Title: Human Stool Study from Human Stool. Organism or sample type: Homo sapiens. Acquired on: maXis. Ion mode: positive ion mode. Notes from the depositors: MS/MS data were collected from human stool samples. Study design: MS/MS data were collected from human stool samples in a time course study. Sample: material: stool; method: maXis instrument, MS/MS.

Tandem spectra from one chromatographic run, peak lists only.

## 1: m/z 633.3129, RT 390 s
mass:
120.0338 133.0634 133.0840 136.0778 170.0573 182.0775 195.1035 229.1414 245.1552 252.0941 255.1384 275.1594 279.0981 297.1507 299.1336 301.1327 304.1682 315.1614 316.1567 331.1605 375.1547 407.6899 474.2395 488.1969 500.2071 587.1662 613.2999 633.3134
Int.:
14 14 14 16 15 14 14 18 15 14 16 14 14 15 56 19 15 100 30 22 20 14 19 20 16 21 17 47

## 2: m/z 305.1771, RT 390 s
mass:
94.0760 108.0783 108.0946 120.0791 133.1007 138.0925 139.0752 149.0808 150.0889 152.0656 168.0983 169.1022 180.0980 213.1026 214.1149 216.1143 226.0992 233.1602 235.1203 236.1455 243.1452 244.1028 244.1494 248.0800 263.1451 271.0944 273.1470 302.1194
Int.:
8 29 8 8 14 9 8 9 100 19 12 8 13 11 12 12 8 11 9 9 17 11 17 8 10 8 10 8

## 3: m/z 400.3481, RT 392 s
mass:
107.0885 125.0593 132.0953 136.1026 148.0480 168.0981 169.0737 169.0970 173.1245 176.1505 181.1183 199.1003 219.9036 237.1086 250.0709 271.1271 290.1818 304.1474 304.3797 317.2328 339.2168 349.1230 353.1681 359.1237 359.2380 360.7956 398.3315 400.3467
Int.:
6 6 7 7 5 12 7 7 7 6 7 6 7 6 6 6 6 6 6 6 8 6 6 6 7 7 16 100

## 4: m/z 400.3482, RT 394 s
mass:
45.0301 103.0626 108.0802 128.0602 150.1719 153.1190 159.1090 165.1195 166.1248 172.1243 181.0809 190.0619 206.0413 215.1078 243.1395 245.1023 245.1428 247.1168 268.9355 272.1149 273.0978 275.0888 277.0671 284.1572 313.1042 371.1921 398.3316 400.3466
Int.:
11 10 11 11 10 10 12 10 10 13 12 10 11 10 10 10 11 11 10 19 10 11 10 13 10 11 20 100

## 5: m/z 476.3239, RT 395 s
mass:
121.0987 145.0948 147.1149 159.1142 161.1293 163.1129 170.0726 172.0932 176.1030 177.1309 180.0965 181.0956 192.0972 196.0876 199.1457 229.1843 255.2021 273.2154 401.2837 402.2900 408.2787 426.2894 427.2931 444.3051 445.3040 473.3684 474.3053 476.3244
Int.:
18 15 29 17 56 15 21 39 15 15 20 16 28 21 25 17 26 63 43 26 16 100 36 49 22 16 18 42

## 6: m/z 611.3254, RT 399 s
mass:
126.0872 133.0948 136.0720 150.0873 166.0830 168.0977 169.1079 180.0977 265.1069 275.1685 293.1771 294.1792 299.1305 301.1470 317.1418 318.1455 331.1584 332.1661 337.1668 343.1553 344.1592 361.1649 484.2323 485.2303 486.2438 487.2507 593.3143 609.3135
Int.:
22 8 9 24 11 48 10 17 7 37 55 8 9 9 46 17 19 8 10 14 9 10 100 47 19 12 9 14

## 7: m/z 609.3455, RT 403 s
mass:
102.0709 117.0955 124.0849 133.0919 144.0798 150.0975 168.1073 177.1178 180.1060 221.0961 222.1046 259.1474 275.1822 293.1927 299.1527 300.1504 301.1602 317.1588 318.1632 329.1571 331.1759 343.1707 467.2577 468.2550 484.2581 485.2611 486.2707 609.3400
Int.:
9 6 5 18 6 6 19 6 5 5 5 6 8 13 8 5 8 21 8 5 36 6 6 6 100 44 19 17

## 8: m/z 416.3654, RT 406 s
mass:
110.0714 119.0886 121.1049 124.1140 126.1330 135.1194 145.1089 147.1201 149.1001 151.1142 161.1377 162.1415 163.1496 171.1255 199.1576 215.1859 230.1244 242.1290 255.2187 256.2169 259.1532 273.2290 273.2764 274.2330 398.3513 399.3584 400.3532 416.3652
Int.:
2 2 2 3 4 3 2 5 3 3 12 5 2 3 3 3 4 2 16 5 2 19 2 2 14 5 3 100

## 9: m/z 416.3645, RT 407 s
mass:
109.1041 114.0943 121.1040 124.1154 131.0891 133.1057 145.1040 156.0815 159.1160 161.1380 162.1401 163.1201 173.1377 184.1179 184.1741 185.1422 230.1291 242.1234 251.1920 255.2185 256.2265 273.2278 274.2264 281.1161 355.2253 398.3530 399.3531 416.3646
Int.:
5 3 5 6 3 6 8 4 9 23 6 3 4 9 3 5 18 6 5 27 5 25 3 4 4 19 5 100

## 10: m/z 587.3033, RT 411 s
mass:
110.0801 133.0870 146.0992 168.1060 180.1088 202.0913 255.1506 269.1366 281.1453 282.1930 291.2977 297.1276 298.1347 299.1466 300.1495 301.1585 343.1361 357.2354 365.1280 390.1886 396.2128 464.2284 473.2159 485.2258 497.2560 569.2815 585.2897 587.2984
Int.:
16 35 31 24 16 21 28 17 23 19 18 38 27 100 17 21 29 17 27 27 24 27 21 17 16 19 55 99

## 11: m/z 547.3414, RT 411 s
mass:
82.9099 102.0732 133.0923 136.1139 149.0972 177.1106 196.0451 208.0062 220.1003 233.0668 237.1601 255.1554 256.1545 257.1718 289.1407 291.1485 299.1803 326.2118 334.1996 347.0857 377.2514 414.8007 422.2570 423.2613 424.2585 462.2580 545.3582 547.3430
Int.:
9 15 9 9 12 9 9 9 10 9 9 38 17 12 11 9 11 9 10 9 10 9 100 50 22 9 12 27

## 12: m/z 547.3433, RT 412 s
mass:
126.0993 145.1091 179.1108 241.1321 242.2013 255.1560 256.1620 257.1696 271.1519 299.1399 299.1831 301.1407 343.2014 348.2079 349.2260 362.2401 363.2413 365.1543 377.2483 420.2404 422.2558 423.2597 424.2184 424.2643 460.2781 499.2419 531.2878 547.3436
Int.:
3 4 2 4 3 36 7 3 5 2 3 2 2 3 2 7 3 3 2 3 100 31 3 9 2 2 2 21

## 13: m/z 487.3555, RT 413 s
mass:
107.0837 135.1211 145.1057 147.0858 148.1210 149.0999 151.0749 161.1345 171.0733 175.1525 186.1350 187.1559 201.1311 205.1608 207.0674 213.1710 238.1105 255.2196 273.2301 383.3049 384.7482 401.3164 412.3309 428.3355 430.3414 430.8067 471.3268 472.3531
Int.:
23 26 16 16 19 14 14 21 14 13 22 19 14 19 14 18 14 23 48 33 15 22 35 17 100 15 14 14

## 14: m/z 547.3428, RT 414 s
mass:
126.0948 255.1562 256.1591 257.1673 271.1527 362.2315 422.2561 423.2593 424.2634 547.3447
Int.:
3 33 11 2 3 4 100 28 6 18

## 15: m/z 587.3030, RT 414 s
mass:
137.0644 140.9806 148.0742 149.1021 165.0641 180.1088 193.0208 202.0910 210.1307 220.1037 285.1661 297.1331 298.1359 299.1441 300.1436 301.1571 305.1867 320.1768 327.1761 329.2182 331.1496 420.2484 465.2421 558.8474 584.2880 585.2902 585.3951 587.3008
Int.:
9 9 12 9 10 10 10 28 10 12 13 14 12 77 20 10 9 9 25 9 10 10 13 9 11 25 11 100

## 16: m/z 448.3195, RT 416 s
mass:
105.0759 109.1006 117.0705 119.0914 133.0690 145.1060 149.1373 157.1089 159.1211 161.1375 168.1094 189.1015 196.1024 199.1506 201.1692 211.1650 221.1191 227.1505 227.1866 237.1041 275.1859 295.1565 309.2658 337.2628 355.2709 356.2737 373.2895 412.2869
Int.:
58 36 44 51 33 100 33 39 90 38 45 45 30 96 36 35 34 33 43 49 36 57 74 52 31 40 36 37

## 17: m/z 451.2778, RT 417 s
mass:
133.1053 136.0792 137.0618 147.1205 168.1109 180.1062 183.0828 225.1243 241.0422 241.1732 259.1268 275.1154 286.0327 295.1568 315.6609 330.1694 339.2307 341.2898 349.2424 351.1799 356.2694 363.1053 370.0432 391.2646 393.2692 430.7564 449.2632 451.2784
Int.:
12 12 9 18 19 11 14 9 8 9 10 11 9 14 9 9 8 11 13 11 12 11 8 14 12 9 12 100

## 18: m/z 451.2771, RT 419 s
mass:
95.0857 126.0899 144.0530 145.1055 147.1230 153.0032 156.0896 168.1096 169.1050 171.1222 199.0621 199.1182 221.1096 225.1775 252.1408 273.1173 287.0550 295.1588 303.1288 331.1372 339.1504 349.2496 351.1901 359.3531 375.2650 385.0665 449.2621 451.2777
Int.:
22 18 16 19 33 15 14 19 20 20 15 20 15 16 14 15 16 15 20 20 18 15 19 15 16 14 23 100

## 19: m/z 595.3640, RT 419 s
mass:
129.0760 150.0791 160.1412 168.1002 180.1064 186.1207 196.0920 235.0583 238.1771 294.1510 303.1753 305.1970 315.1660 316.0877 323.1729 345.1916 345.2395 345.2950 346.1949 347.1415 404.2409 468.2576 470.2766 471.2900 481.2682 581.3032 592.3727 595.3637
Int.:
17 18 18 22 100 18 20 24 17 18 68 20 17 20 21 63 34 17 20 22 19 44 72 23 23 28 18 48

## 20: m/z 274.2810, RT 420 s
mass:
102.0961 106.0897 135.0490 135.0861 139.0468 143.0094 152.9515 167.1361 170.0741 170.9844 173.0616 193.9781 201.0596 205.9556 207.0753 212.0592 212.2427 219.0926 221.9026 222.1514 229.9936 230.2538 230.2801 251.2927 256.2699 257.2760 257.3149 274.2810
Int.:
11 7 6 3 3 3 5 3 3 3 5 3 5 3 3 3 4 3 3 3 4 6 3 3 14 6 3 100

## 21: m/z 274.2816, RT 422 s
mass:
61.9076 89.0803 94.0036 95.0898 102.0951 102.9542 103.0971 106.0901 107.0919 115.0597 152.0242 168.9220 169.1985 170.9642 177.1422 197.0541 201.0590 211.9907 212.2416 228.0447 228.1198 230.0000 230.2574 231.0987 256.1883 256.2716 257.2715 274.2813
Int.:
2 1 1 2 4 1 2 4 4 1 2 1 2 2 1 1 2 2 2 2 1 1 5 1 2 19 10 100

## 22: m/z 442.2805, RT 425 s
mass:
132.0148 133.1063 138.0947 140.1103 148.0761 168.1062 202.0873 241.1418 243.1539 251.1298 251.1877 255.1575 259.1562 267.0978 270.1175 283.1441 285.1667 286.1681 301.1620 302.1702 303.1742 315.1779 316.1844 317.1937 318.1971 341.2453 381.2495 442.2781
Int.:
9 10 9 17 11 8 9 15 13 38 9 9 9 8 9 11 20 13 51 38 15 70 19 59 16 8 8 100

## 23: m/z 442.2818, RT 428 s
mass:
102.0629 110.0762 137.0725 140.1076 147.1196 159.0965 180.1067 216.0438 218.1460 233.1655 242.1435 251.1298 252.1375 257.2244 270.1202 271.1498 285.0973 285.1688 301.1632 302.1695 305.1333 315.1777 316.1835 317.1945 318.1898 371.2604 382.2530 442.2805
Int.:
15 32 23 29 16 18 22 16 16 15 16 68 17 16 17 17 18 35 31 49 16 55 21 100 19 20 21 50

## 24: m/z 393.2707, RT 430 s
mass:
105.0689 109.1024 111.1172 119.0887 131.0907 156.0812 159.1196 173.1413 183.1255 201.1711 205.1147 215.0481 221.1392 225.1073 244.1533 248.1858 249.0697 251.1886 253.1551 257.1781 258.1481 281.1917 285.1151 333.2469 334.2556 357.2802 373.2807 393.2719
Int.:
15 11 11 20 18 12 19 18 17 20 12 12 11 14 13 11 19 12 12 12 13 12 12 26 12 11 12 100

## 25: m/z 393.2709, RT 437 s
mass:
100.0747 109.1024 123.0484 128.0415 133.0882 149.1359 161.1390 168.9578 176.0772 232.0904 233.1181 255.1624 266.1814 281.1862 289.1437 299.0633 327.1852 331.3185 332.2407 333.1555 335.1867 336.1420 345.1438 347.1741 373.2809 391.2539 391.2937 393.2705
Int.:
12 12 11 15 15 11 13 12 13 13 12 11 13 13 12 11 22 13 11 17 12 16 12 13 14 17 12 100

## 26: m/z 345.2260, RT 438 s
mass:
118.0690 145.0792 146.0627 147.0602 159.0640 162.0575 170.0648 173.0777 174.0747 184.0800 185.0882 200.0955 202.0965 207.0743 215.0646 219.0813 226.1541 231.1053 240.2342 282.2294 284.2076 285.2018 286.2043 287.2140 312.0746 315.0595 316.0529 327.2337
Int.:
18 16 41 33 19 16 41 34 21 26 22 20 21 23 18 38 17 20 32 18 75 97 19 26 33 100 19 18

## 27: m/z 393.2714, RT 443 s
mass:
99.0435 123.0816 145.1049 147.1217 149.1021 155.0724 159.1210 170.0761 173.1329 185.1320 185.1361 194.1599 201.1693 210.1129 213.1711 215.1871 216.1872 230.1326 247.1735 253.1441 309.2720 319.0035 327.2815 328.2782 333.2449 337.2670 355.2722 393.2694
Int.:
12 15 14 15 13 14 16 11 12 17 13 11 15 11 14 39 17 11 19 12 11 12 26 16 17 20 34 100

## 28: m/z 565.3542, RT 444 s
mass:
91.9642 95.0898 122.1007 136.1137 148.0806 149.0869 150.0955 180.1088 181.1140 203.1867 245.1727 247.1872 259.1880 273.0871 273.1637 274.1728 275.1854 291.1794 292.1802 293.1930 305.1902 316.1892 413.3083 421.1649 423.0639 434.2579 440.2667 442.2301
Int.:
14 15 37 14 28 15 26 17 21 15 35 18 21 14 61 18 16 100 17 19 15 25 14 15 14 14 15 15

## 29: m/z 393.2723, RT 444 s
mass:
105.0758 107.0891 109.1049 119.0895 133.1069 145.1064 147.1218 149.1377 159.1214 161.1371 199.1515 201.1684 214.1733 215.1861 216.1879 227.1871 243.1792 247.1765 261.1923 309.2651 310.2672 319.2492 327.2774 328.2808 337.2610 355.2742 373.2887 393.2702
Int.:
22 29 15 14 19 28 32 14 24 25 38 43 19 100 14 14 17 15 17 23 15 17 62 19 24 48 14 70

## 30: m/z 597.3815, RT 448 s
mass:
126.0939 180.1072 181.1105 303.1778 305.1942 470.2815
Int.:
2 100 15 2 10 2

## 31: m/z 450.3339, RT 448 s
mass:
105.0732 107.0914 119.0869 131.0911 145.1062 158.0863 159.1225 161.1340 163.1154 169.1054 175.1565 177.0935 177.1712 185.1384 215.1852 231.1761 239.1837 253.2015 260.0552 271.2117 288.0526 297.2381 316.0733 339.2771 393.1010 414.3141 415.3180 419.1459
Int.:
33 33 30 26 25 24 31 53 25 35 25 25 31 25 26 24 26 29 46 36 32 25 25 84 32 100 29 27

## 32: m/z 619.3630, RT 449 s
mass:
125.9986 145.1025 148.0780 180.1090 181.1072 184.0823 202.0435 202.0896 203.0914 283.1854 297.6971 299.1430 301.1595 309.1540 315.1758 316.1785 318.2512 327.1783 328.1784 329.1827 349.1576 379.1029 413.2874 535.3032 540.0164 558.0311 601.3867 619.3616
Int.:
5 4 16 4 6 4 3 69 18 6 4 4 3 4 100 29 4 34 14 5 5 4 4 4 4 4 3 21

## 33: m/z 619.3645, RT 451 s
mass:
147.1259 148.0800 173.0993 180.1073 190.0894 202.0890 203.0943 282.1768 283.1898 315.1764 316.1799 317.1853 321.2126 327.1772 328.1812 331.9759 347.1501 352.9610 353.1377 360.2209 393.9746 463.2336 470.2823 478.0045 540.0322 558.0358 595.3597 619.3650
Int.:
4 14 4 5 5 78 11 4 4 100 27 8 5 29 5 4 6 4 4 6 6 5 5 7 8 4 6 28

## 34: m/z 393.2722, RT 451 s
mass:
107.0903 119.0897 121.1051 131.0902 133.1062 145.1060 147.1220 149.1369 159.1199 161.1359 173.1367 185.1349 187.1550 193.1275 199.1521 201.1686 213.1699 215.1841 309.2670 310.2699 319.2493 327.2775 328.2811 333.2442 337.2636 355.2741 373.2845 393.2735
Int.:
25 27 38 19 55 36 44 21 33 41 26 20 21 19 44 36 36 76 57 20 21 76 25 21 49 61 30 100

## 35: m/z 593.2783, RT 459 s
mass:
92.0750 125.1059 126.0981 137.0668 148.8163 166.0899 171.1073 180.0780 180.1071 276.1162 287.1541 301.1831 303.1842 305.1920 308.1344 309.1334 309.2117 325.1739 326.1459 345.1975 346.1985 394.2144 411.1963 414.2718 425.6612 457.6595 470.2782 591.3726
Int.:
4 4 4 4 4 4 4 4 35 4 4 4 4 7 100 17 5 4 9 6 7 5 4 5 4 4 7 7

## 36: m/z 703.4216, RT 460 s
mass:
98.0669 119.1098 126.0949 136.0781 173.1283 180.0273 192.0308 210.9904 279.1421 280.1453 281.1474 286.1494 308.1306 326.1589 331.1462 365.2078 377.1676 387.1736 419.2558 430.3524 431.3494 436.7480 442.3574 460.6965 481.2639 637.2144 689.8201 701.2940
Int.:
6 6 6 11 5 6 7 6 100 23 6 9 7 7 6 6 6 6 13 16 12 6 7 6 7 6 6 7

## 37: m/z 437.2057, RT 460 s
mass:
109.1105 111.0820 113.9685 117.0748 125.0634 133.1030 137.1015 147.1216 152.0929 157.1050 159.0544 169.1273 185.1362 199.1589 233.1369 233.1965 244.8098 245.1583 255.1502 287.8715 313.2220 334.0022 346.7788 376.2680 377.2758 381.3228 397.2110 437.2045
Int.:
8 8 8 13 9 11 9 21 8 8 8 8 11 8 9 12 10 9 14 8 9 8 10 8 15 11 10 100

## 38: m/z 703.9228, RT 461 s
mass:
120.0878 149.0999 177.1052 279.1415 280.0936 280.1442 282.1466 286.1478 287.1547 320.1410 345.1926 357.1758 389.2252 395.3168 409.9654 414.2766 417.3254 419.0752 430.3571 445.9007 515.3801 526.1682 554.1202 562.3155 656.4767 657.5175 671.4045 672.4196
Int.:
8 5 6 100 5 14 7 7 5 6 5 5 5 5 5 5 5 7 13 6 6 5 5 5 5 9 5 5

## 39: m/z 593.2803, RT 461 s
mass:
126.0938 151.0504 179.0921 180.1075 202.1031 217.0443 225.1693 271.2227 272.2165 276.1091 305.2021 307.1951 308.1347 308.2385 309.1377 319.1743 326.1430 333.1890 345.1896 345.2182 350.1518 436.2987 464.2397 468.2483 470.2805 476.9817 591.3425 591.4048
Int.:
15 10 10 59 10 9 10 10 10 12 11 10 100 12 21 11 15 14 12 14 10 10 10 12 11 10 10 12

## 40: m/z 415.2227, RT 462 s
mass:
91.0611 104.0652 107.0880 109.1062 111.0441 117.0732 119.0897 120.0921 123.1213 133.0691 135.0846 135.1225 136.0860 159.1168 161.1379 165.1292 171.1180 175.1520 177.1076 189.1680 211.1511 213.1656 255.2155 261.1858 271.2076 381.3198 394.9595 413.2766
Int.:
5 3 17 4 3 5 100 13 3 10 27 5 4 3 4 4 4 3 3 5 5 4 4 3 5 3 3 17

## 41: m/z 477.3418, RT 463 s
mass:
95.0657 107.0882 110.0785 119.0871 133.1043 137.1095 141.0701 142.0763 145.1066 147.1184 159.1168 161.1330 162.0513 163.1511 165.0969 173.1319 178.1381 219.1252 284.1799 299.1434 314.2462 315.2477 340.2280 417.3237 418.3231 439.3260 461.3395 477.3457
Int.:
7 7 4 5 9 4 100 12 7 6 4 6 4 5 6 4 4 4 4 4 4 4 5 28 7 4 5 54

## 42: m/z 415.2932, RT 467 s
mass:
105.0717 107.0896 109.1051 119.0901 120.0930 121.1027 131.0886 133.1050 135.0836 135.1204 147.1200 147.1436 149.1367 159.1197 161.1376 173.1371 175.1539 189.1715 191.1469 229.2068 243.1793 247.1770 261.1879 339.2790 357.2864 358.2896 413.2758 415.2908
Int.:
11 15 23 100 20 22 12 29 15 25 22 12 18 17 18 11 18 14 13 11 10 18 14 13 62 15 17 32

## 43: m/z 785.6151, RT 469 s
mass:
135.1185 147.1218 149.1371 161.1347 225.1748 228.0234 237.1875 247.1727 262.1934 263.1975 309.2693 310.2697 315.2405 337.2583 339.2734 355.2709 356.2835 357.2881 358.2901 373.2820 374.2838 375.2986 376.3045 391.2957 392.2870 393.1296 393.2723 437.2060
Int.:
8 10 11 6 15 6 7 12 7 6 18 8 6 10 18 20 7 100 38 26 12 17 7 7 8 7 11 9

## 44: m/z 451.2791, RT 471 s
mass:
131.0894 133.1026 135.1222 141.0697 145.1063 147.1220 159.1248 163.1616 171.1250 189.1694 197.1368 201.1670 213.1703 215.1476 219.1445 232.1523 253.1992 295.1611 309.2675 336.3053 355.2777 356.2653 413.2764 414.2786 429.2296 447.2494 449.2619 451.2748
Int.:
8 7 6 25 7 11 15 6 7 6 7 10 11 7 7 7 8 7 12 8 11 10 100 13 6 6 9 14

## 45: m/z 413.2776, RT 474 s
mass:
98.9915 107.0905 119.0901 120.0943 120.1117 130.0886 135.0826 136.1233 149.1348 155.0118 155.0734 155.1081 163.0728 175.1582 181.1261 191.1032 201.1703 209.1546 222.1666 273.1573 285.1057 306.1558 310.2619 330.2201 357.2900 378.4571 411.2349 413.2773
Int.:
3 4 21 2 2 2 5 2 2 4 2 2 2 2 2 2 2 2 2 2 2 2 2 2 3 2 2 100

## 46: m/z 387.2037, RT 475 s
mass:
107.0885 119.0910 128.0650 133.1054 135.1185 145.1042 147.1213 159.1199 161.1366 175.0206 176.0229 181.0324 187.0198 193.0309 199.0419 199.1533 211.1563 213.1700 215.1844 227.0519 231.0850 249.0915 275.0739 309.2654 325.2565 331.1400 332.1411 355.2728
Int.:
4 4 3 5 5 6 4 4 5 100 10 4 4 3 4 4 5 5 6 15 13 3 20 9 5 57 10 5

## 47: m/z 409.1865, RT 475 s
mass:
107.0877 109.1022 135.1197 145.1051 147.1221 149.1374 161.1373 175.0687 199.1543 201.1727 215.1844 227.1919 241.2006 245.1600 254.2131 255.1768 261.1948 308.2671 309.2643 310.2743 327.2749 337.2610 347.2282 355.2706 356.2722 357.2892 374.2795 409.1857
Int.:
11 10 10 32 16 9 13 11 15 9 24 9 9 9 12 17 10 10 56 11 9 15 10 38 12 11 9 100

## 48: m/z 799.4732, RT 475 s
mass:
145.1081 155.0759 309.2677 322.2818 337.2633 355.2708 356.2756 373.2859 374.2914 387.2080 391.2947 392.2954 393.3018 407.2854 409.1862 409.2451 410.1885 411.1855 411.2622 412.2693 413.2766 414.2789 415.2868 431.2924 437.1982 525.9352 605.4127 606.3984
Int.:
3 2 7 2 3 7 2 13 3 5 15 9 3 4 96 6 32 4 5 2 100 10 2 4 3 4 3 3

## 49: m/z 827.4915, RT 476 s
mass:
135.0853 161.0938 310.2701 338.2694 355.2654 356.2706 373.2825 391.2895 409.1924 411.1783 413.2742 417.3463 434.3242 435.2754 437.2057 437.3008 438.2088 438.3075 439.2094 439.3152 440.3223
Int.:
3 2 3 2 3 3 5 3 2 2 3 2 2 2 100 11 33 3 8 5 2

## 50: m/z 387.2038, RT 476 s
mass:
105.0762 121.1042 128.0643 131.0929 143.0899 145.1051 147.1209 148.1271 159.1270 161.1377 175.0200 176.0248 197.1361 199.1565 213.1676 215.1850 227.0495 227.1870 231.0875 241.1646 275.0765 298.2790 309.2621 331.1382 332.1478 337.2567 355.2745 387.2036
Int.:
13 9 6 7 8 11 8 8 8 6 100 9 6 8 9 14 10 8 13 7 9 8 20 54 7 7 7 7

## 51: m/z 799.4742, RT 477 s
mass:
122.1462 151.0771 221.1160 309.2611 309.3220 319.2492 337.2630 355.2718 356.2718 373.2837 389.2788 391.2944 392.3029 407.2505 409.1869 409.2485 410.1884 411.1860 411.2657 412.2631 413.2770 414.2791 427.1855 431.2942 437.2060 438.2183 453.1873 586.2217
Int.:
3 3 3 5 3 3 3 10 3 18 3 27 9 7 59 8 17 5 9 3 100 9 3 4 3 3 3 3
